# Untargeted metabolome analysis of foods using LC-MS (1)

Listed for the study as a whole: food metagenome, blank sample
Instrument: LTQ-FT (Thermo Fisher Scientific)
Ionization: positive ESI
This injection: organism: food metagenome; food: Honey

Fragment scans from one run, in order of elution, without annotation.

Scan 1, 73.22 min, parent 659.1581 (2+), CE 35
271.130:104 309.207:108 311.274:172 406.066:245 407.154:267 419.103:250 438.656:319 465.394:130 483.775:98 495.281:313 497.452:158 511.106:170 532.963:999 539.734:452 565.353:264 587.645:130 612.892:205 614.187:396 640.305:285 641.606:500 642.294:305 1045.458:158

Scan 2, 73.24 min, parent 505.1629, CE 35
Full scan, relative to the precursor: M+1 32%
253.125:591 254.186:812 255.080:999 257.139:38 263.075:55 269.069:33 309.222:84 363.211:30 375.074:63 397.989:84 410.934:133 419.516:105 443.352:43 445.818:38 446.967:169 449.305:46 453.513:38 461.274:201 463.297:77 470.742:54 479.256:64 489.267:373

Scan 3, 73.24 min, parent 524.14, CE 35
398.311:999

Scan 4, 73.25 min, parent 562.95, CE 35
310.172:999 410.111:217 439.412:334 450.090:292 475.712:507

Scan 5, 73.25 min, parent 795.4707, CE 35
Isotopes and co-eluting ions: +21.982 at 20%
342.211:169 456.413:57 472.360:31 473.281:139 541.526:77 543.562:40 556.360:39 569.339:319 654.628:30 664.350:35 668.655:34 681.775:106 682.483:779 698.571:75 750.597:46 767.562:999 777.616:515

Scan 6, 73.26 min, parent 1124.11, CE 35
869.288:654 971.821:999 978.776:695 992.573:302 1019.931:579 1061.678:480

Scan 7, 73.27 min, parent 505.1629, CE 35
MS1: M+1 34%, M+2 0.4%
189.971:52 253.130:556 254.169:999 255.145:487 297.114:38 313.114:32 354.182:41 384.379:34 387.404:165 389.954:44 391.223:45 417.082:86 435.444:62 447.214:136 448.200:57 471.273:101 489.277:142

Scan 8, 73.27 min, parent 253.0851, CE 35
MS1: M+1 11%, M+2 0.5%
102.896:72 125.061:40 129.063:203 129.839:65 130.924:52 151.062:999 152.054:955 153.065:581 168.120:158 179.096:48 179.858:58 183.122:41 185.143:125 186.111:177 197.092:61 199.077:100 211.934:90 226.191:261 227.077:127 237.270:54 239.114:638 240.078:210

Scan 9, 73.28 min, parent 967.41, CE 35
714.110:307 770.516:62 795.514:213 806.040:62 959.227:999

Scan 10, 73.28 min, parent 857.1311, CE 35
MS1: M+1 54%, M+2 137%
302.366:291 334.279:547 353.204:304 357.970:124 437.904:143 605.065:999 605.866:137 659.326:72 703.229:148 784.415:35

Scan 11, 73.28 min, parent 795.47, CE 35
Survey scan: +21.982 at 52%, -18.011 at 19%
330.141:62 342.330:234 427.895:33 443.122:73 512.325:69 523.451:95 541.361:83 552.905:72 569.297:634 569.964:82 635.711:59 636.502:150 637.405:76 640.944:190 682.458:939 698.702:72 750.720:216 751.661:100 767.564:682 777.427:999 778.267:149 786.329:73

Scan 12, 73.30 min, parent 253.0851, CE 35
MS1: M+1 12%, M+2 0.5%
128.936:54 129.988:133 131.140:31 151.002:999 151.938:765 152.932:247 154.975:46 167.112:34 170.062:37 183.141:45 198.002:87 226.152:168 227.148:55 239.243:198 240.120:54

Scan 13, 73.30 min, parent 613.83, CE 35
317.997:85 342.340:63 351.365:223 361.019:999 362.366:100 383.464:72 402.047:131 402.713:179 420.495:112 427.149:33 463.324:145 523.549:224 543.444:80 554.562:84 568.522:248 572.858:128 579.464:78 594.791:147 595.409:39 596.312:263

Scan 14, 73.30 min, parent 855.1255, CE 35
377.381:819 602.928:999 670.476:185 747.780:169 816.391:359

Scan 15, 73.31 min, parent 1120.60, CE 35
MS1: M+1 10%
890.272:999

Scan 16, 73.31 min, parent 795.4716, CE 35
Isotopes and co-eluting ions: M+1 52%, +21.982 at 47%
296.169:37 347.121:42 371.199:37 440.534:68 473.535:37 511.920:82 541.355:61 542.789:40 543.421:62 557.563:60 569.441:382 648.874:78 654.498:73 664.348:72 669.529:123 680.492:82 682.497:999 697.757:41 698.681:97 750.348:120 767.678:543 777.589:376

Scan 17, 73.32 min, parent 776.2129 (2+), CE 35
236.952:260 272.142:171 423.132:194 445.063:159 478.634:135 503.271:171 505.985:112 506.943:273 524.214:449 525.098:124 567.653:265 609.677:999 759.097:789 778.533:295 949.070:764 1414.853:100 1500.197:536

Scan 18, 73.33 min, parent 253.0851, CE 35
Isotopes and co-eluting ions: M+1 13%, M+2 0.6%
130.060:70 131.042:36 150.975:813 151.963:999 153.004:202 168.041:51 180.153:30 186.159:51 199.192:32 226.251:124 227.120:70 239.163:279 240.096:79

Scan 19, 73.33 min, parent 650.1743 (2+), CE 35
524.277:999

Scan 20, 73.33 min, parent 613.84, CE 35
291.253:356 301.183:593 315.178:417 315.960:198 317.027:591 332.686:401 343.291:286 361.121:999 406.406:471 444.090:349 553.139:589 569.540:142 577.756:258 578.518:471 594.983:570 595.848:509 596.557:909

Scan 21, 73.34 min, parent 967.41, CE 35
700.248:999 907.746:315

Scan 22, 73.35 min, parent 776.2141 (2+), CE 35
210.616:481 229.011:360 718.405:282 934.282:990 1055.904:884 1063.982:999 1462.452:440

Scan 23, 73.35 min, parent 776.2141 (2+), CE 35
555.504:256 675.051:119 731.182:999 938.312:348 1411.621:301 1475.545:358

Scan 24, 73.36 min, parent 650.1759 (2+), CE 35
524.259:999

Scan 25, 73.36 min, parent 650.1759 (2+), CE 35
398.117:68 524.138:999

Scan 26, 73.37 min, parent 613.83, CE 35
315.210:124 316.105:186 318.314:250 361.086:482 465.331:292 478.831:735 488.391:497 513.994:433 524.043:262 529.257:392 539.475:150 568.095:215 595.349:999 596.254:874

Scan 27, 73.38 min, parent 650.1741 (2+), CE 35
398.105:87 524.092:999

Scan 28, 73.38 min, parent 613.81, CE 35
315.316:676 359.854:141 361.151:743 362.200:307 433.022:617 487.511:381 551.553:438 567.208:774 567.994:999 569.039:283 577.277:341 582.940:161 595.630:341

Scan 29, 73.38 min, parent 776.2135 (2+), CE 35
524.011:999 758.136:604 761.958:605 1435.838:454

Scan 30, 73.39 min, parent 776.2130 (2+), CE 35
506.054:999 584.367:621 715.617:317 759.102:657
